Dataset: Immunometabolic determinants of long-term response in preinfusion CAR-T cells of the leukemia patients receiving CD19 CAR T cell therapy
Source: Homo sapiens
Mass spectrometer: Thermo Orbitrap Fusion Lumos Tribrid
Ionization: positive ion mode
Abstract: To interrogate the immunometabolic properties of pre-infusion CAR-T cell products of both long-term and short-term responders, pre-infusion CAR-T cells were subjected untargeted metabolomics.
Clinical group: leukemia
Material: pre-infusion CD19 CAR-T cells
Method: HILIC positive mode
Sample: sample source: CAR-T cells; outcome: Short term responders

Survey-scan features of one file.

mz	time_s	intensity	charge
208.0208	194	1.1e5	-
186.2315	195	1.0e5	-
97.0759	196	9.5e5	-
202.2275	196	9.8e4	-
114.0912	197	7.5e5	-
139.0752	197	1.6e5	-
242.1753	197	1.0e5	-
123.0804	198	6.3e5	-
246.1099	198	9.1e4	-
113.1072	198	6.2e5	1
88.0756	199	9.8e5	-
186.2118	199	1.1e5	-
204.2231	199	8.8e4	-
365.1451	199	9.2e4	-
120.0808	201	7.9e5	-
98.0712	201	1.0e6	-
277.0599	201	1.0e5	-
156.1131	202	7.0e5	1
114.0912	202	6.1e5	-
251.0551	202	1.0e5	-
750.5425	202	9.0e4	-
88.0505	202	5.9e5	-
286.0728	202	3.9e5	-
179.0354	202	1.4e5	-
106.0651	202	1.3e5	-
281.0767	202	1.3e5	-
127.0978	202	1.2e5	-
186.2315	202	9.1e4	-
162.0086	202	8.9e4	-
403.2442	202	8.5e4	-
166.0974	206	8.5e4	-
114.0912	208	5.1e5	-
140.0817	209	3.5e5	-
119.0814	209	1.8e5	-
86.0838	209	1.5e5	-
126.0661	209	9.8e4	-
178.2857	209	9.5e4	-
142.0975	209	9.0e4	-
135.0803	209	8.6e4	-
122.0713	210	3.5e5	-
163.0978	210	3.1e5	-
76.0392	210	1.6e5	-
96.0555	210	1.1e5	-
137.0820	210	1.0e5	-
110.0712	210	4.4e5	-
178.2838	211	4.1e5	-
211.0112	213	1.0e5	-
202.2274	213	9.6e4	-
186.2314	213	9.2e4	-
178.2842	215	4.6e5	-
194.0053	215	9.1e4	-
83.0603	217	9.3e5	-
110.0712	217	3.1e5	-
126.1025	217	1.2e5	-
232.9982	220	1.9e5	-
300.2899	220	1.1e5	-
202.2275	221	9.3e4	-
186.2313	221	8.9e4	-
83.0603	222	8.8e5	-
101.0709	222	7.8e5	-
211.9972	223	8.7e4	-
113.1072	223	5.5e5	-
282.2792	225	1.8e5	-
438.3790	225	9.1e4	-
156.9906	227	9.2e4	-
202.2272	227	8.9e4	-
263.0945	227	8.9e4	-
283.1541	228	9.3e4	-
83.0603	229	8.5e5	1
122.0712	229	2.7e5	-
110.0712	229	2.5e5	-
140.0818	229	2.4e5	-
202.1077	229	9.8e4	-
137.0821	229	9.3e4	-
126.1025	229	9.2e4	-
186.2311	229	9.0e4	-
223.1330	230	9.4e4	-
163.0977	231	1.9e5	-
98.0793	231	1.2e5	-
83.0603	233	8.3e5	-
139.9878	233	6.2e5	-
202.2053	233	1.0e5	-
100.1120	233	9.2e4	-
792.5899	237	2.1e5	-
410.3743	237	1.4e5	-
113.1072	238	5.2e5	-
160.1331	238	3.0e5	-
721.5068	238	1.9e5	-
767.5779	238	1.8e5	-
417.2600	238	8.6e4	-
118.0862	240	4.6e5	-
766.5744	240	3.2e5	-
114.1025	240	2.4e5	-
403.4259	240	1.5e5	-
793.5931	240	1.2e5	-
797.6246	240	1.0e5	-
186.2119	240	8.6e4	-
101.0709	241	6.2e5	-
85.0759	241	5.0e5	-
794.6054	241	4.5e5	1
